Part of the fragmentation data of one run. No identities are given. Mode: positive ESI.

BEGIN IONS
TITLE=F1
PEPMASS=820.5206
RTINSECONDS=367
820.525 999
761.451 176
184.073 91
733.554 49
198.089 21
162.955 15
754.539 14
637.456 13
599.500 8
817.903 8
749.576 8
812.575 8
86.097 8
695.470 7
END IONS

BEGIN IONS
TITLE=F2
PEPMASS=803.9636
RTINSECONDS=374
745.475 999
621.483 971
599.502 94
184.073 81
146.982 47
END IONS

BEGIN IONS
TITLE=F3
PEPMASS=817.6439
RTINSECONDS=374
817.635 999
184.074 796
759.571 175
185.077 150
808.577 136
746.563 53
676.545 47
86.099 37
END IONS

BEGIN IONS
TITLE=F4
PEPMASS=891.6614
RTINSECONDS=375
891.655 999
808.569 206
820.584 168
808.591 113
820.568 89
614.575 85
86.098 75
833.597 75
184.071 44
645.483 39
630.545 26
71.076 13
END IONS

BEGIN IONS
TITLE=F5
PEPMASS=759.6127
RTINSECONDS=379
184.073 999
185.076 290
757.130 116
125.001 84
184.957 81
END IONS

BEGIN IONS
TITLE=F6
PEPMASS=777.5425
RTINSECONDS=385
777.544 999
502.329 144
478.328 108
575.502 59
649.424 59
184.071 37
649.928 25
664.269 23
737.445 20
503.334 19
479.332 16
576.502 14
605.552 12
490.294 11
592.536 10
521.304 9
637.424 9
443.252 9
478.263 8
579.537 7
502.257 7
419.254 6
END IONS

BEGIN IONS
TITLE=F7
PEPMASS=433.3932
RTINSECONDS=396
433.395 999
165.090 345
166.094 343
167.095 126
138.101 28
137.095 26
71.086 22
END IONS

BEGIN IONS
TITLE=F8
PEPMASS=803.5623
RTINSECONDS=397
803.558 999
184.073 320
784.589 153
528.345 75
601.514 58
478.330 52
125.000 48
502.334 31
529.346 25
496.340 25
675.438 20
675.933 17
620.540 13
END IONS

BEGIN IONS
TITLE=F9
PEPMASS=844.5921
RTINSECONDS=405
761.588 999
184.072 615
760.585 133
END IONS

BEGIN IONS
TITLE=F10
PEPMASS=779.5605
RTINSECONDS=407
779.559 999
504.344 153
478.329 115
577.518 62
651.438 53
184.074 36
720.532 36
596.539 25
651.938 21
505.346 20
638.430 16
666.282 15
578.518 12
739.458 12
523.315 9
491.301 9
479.333 9
504.277 9
478.258 8
419.251 8
638.930 7
END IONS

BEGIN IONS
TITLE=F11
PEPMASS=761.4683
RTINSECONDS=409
184.072 999
185.075 325
759.138 118
125.000 81
184.957 70
END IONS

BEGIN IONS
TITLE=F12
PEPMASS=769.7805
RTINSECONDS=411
184.073 999
628.537 253
185.075 153
END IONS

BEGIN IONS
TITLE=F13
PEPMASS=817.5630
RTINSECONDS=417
817.574 999
184.074 203
506.356 87
185.077 70
502.331 66
812.615 47
526.328 47
758.524 37
814.953 32
675.442 31
627.544 29
186.078 29
634.540 25
675.944 25
789.474 13
507.369 13
632.572 12
603.544 12
800.578 11
124.999 11
527.326 11
665.460 10
516.310 9
664.269 8
END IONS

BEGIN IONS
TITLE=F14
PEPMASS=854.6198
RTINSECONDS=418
854.630 999
184.073 424
836.612 101
END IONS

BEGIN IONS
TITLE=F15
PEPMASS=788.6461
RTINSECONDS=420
184.073 999
185.076 560
186.077 311
786.069 104
125.000 60
END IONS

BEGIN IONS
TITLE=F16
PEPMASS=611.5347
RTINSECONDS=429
611.540 999
279.267 123
59.062 29
593.525 24
135.117 19
121.100 19
313.254 16
81.069 10
67.056 9
149.133 8
95.085 8
297.253 8
119.086 8
97.064 8
133.100 7
203.180 7
219.210 7
534.528 7
283.262 7
59.071 6
107.086 6
609.574 6
60.064 6
93.068 6
535.531 6
131.085 5
261.258 5
109.100 5
END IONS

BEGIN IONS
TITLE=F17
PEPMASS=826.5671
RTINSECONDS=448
826.574 999
767.499 176
184.073 173
162.955 20
605.547 9
766.502 8
END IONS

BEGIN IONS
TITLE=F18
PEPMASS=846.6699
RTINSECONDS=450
788.617 999
184.073 385
661.614 158
787.553 89
END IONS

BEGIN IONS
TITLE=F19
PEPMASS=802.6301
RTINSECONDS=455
802.639 999
184.073 541
185.076 105
186.077 78
198.088 37
759.524 33
795.637 30
END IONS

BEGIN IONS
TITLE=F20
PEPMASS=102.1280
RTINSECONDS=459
102.130 999
60.047 657
60.084 348
58.067 92
74.098 43
END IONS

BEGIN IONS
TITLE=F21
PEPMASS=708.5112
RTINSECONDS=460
708.511 999
663.452 672
551.330 316
607.390 303
495.265 212
685.433 89
439.200 57
END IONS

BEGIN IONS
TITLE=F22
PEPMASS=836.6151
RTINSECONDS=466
777.596 999
653.603 475
776.592 83
652.602 60
184.073 42
END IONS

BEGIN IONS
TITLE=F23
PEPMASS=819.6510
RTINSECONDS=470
819.655 999
760.621 117
184.073 82
790.115 59
636.629 53
790.616 47
630.618 37
626.585 37
612.609 36
604.603 33
750.582 28
586.591 27
809.653 12
766.543 11
613.610 8
631.621 8
504.844 7
760.528 7
748.541 7
364.355 7
587.598 6
605.602 6
792.559 6
518.355 5
817.025 5
END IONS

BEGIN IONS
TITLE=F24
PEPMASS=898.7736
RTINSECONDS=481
898.772 999
839.594 126
652.602 96
776.598 83
86.097 53
827.696 46
835.669 39
715.597 35
198.088 28
895.871 18
693.619 11
838.635 7
612.610 7
146.982 6
71.075 6
839.118 5
END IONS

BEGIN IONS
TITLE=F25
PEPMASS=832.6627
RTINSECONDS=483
832.660 999
773.507 47
649.516 39
184.073 31
630.618 16
803.122 14
612.609 12
361.272 12
472.355 9
829.971 9
803.622 9
359.257 9
387.289 7
474.369 7
691.598 7
446.336 7
END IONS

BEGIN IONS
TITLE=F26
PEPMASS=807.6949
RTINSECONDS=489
807.692 999
748.618 192
624.625 75
748.564 25
184.072 19
624.567 15
748.490 15
624.505 12
END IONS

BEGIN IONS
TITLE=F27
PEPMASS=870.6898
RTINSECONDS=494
870.684 999
811.560 126
184.072 92
810.656 57
812.612 41
811.634 35
185.075 28
687.567 28
810.595 22
823.670 19
764.592 18
810.634 13
840.633 13
687.650 12
826.687 11
867.857 10
837.667 10
146.980 10
785.600 9
835.642 8
86.097 8
824.670 7
812.660 7
751.643 6
751.518 6
867.811 6
853.655 5
852.698 5
END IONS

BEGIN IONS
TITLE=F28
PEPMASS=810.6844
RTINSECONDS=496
751.578 999
184.073 579
627.587 525
751.519 343
627.535 326
630.617 141
669.616 116
264.267 97
750.575 87
605.547 80
626.583 76
808.001 52
146.981 51
END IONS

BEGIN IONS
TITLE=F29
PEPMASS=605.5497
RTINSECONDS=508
264.269 999
265.273 749
587.596 287
236.237 140
282.279 139
283.283 107
237.240 100
252.268 97
575.595 79
253.272 64
250.252 45
END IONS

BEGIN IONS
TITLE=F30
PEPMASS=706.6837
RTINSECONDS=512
706.681 999
409.332 381
489.394 230
435.347 177
59.063 160
573.488 154
411.347 137
517.427 137
407.315 106
689.571 101
519.441 99
184.072 94
601.520 93
463.377 88
545.454 84
647.543 82
630.618 49
262.254 36
461.363 34
491.410 32
264.267 28
261.221 22
671.560 22
629.535 20
437.365 18
688.658 18
591.579 17
704.320 17
END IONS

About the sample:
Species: Homo sapiens
Preparation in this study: Serum lipid extraction.
Sample: clinical group: secondary progressive multiple sclerosis; method: LC-QTOF positive mode; material: serum
Dataset: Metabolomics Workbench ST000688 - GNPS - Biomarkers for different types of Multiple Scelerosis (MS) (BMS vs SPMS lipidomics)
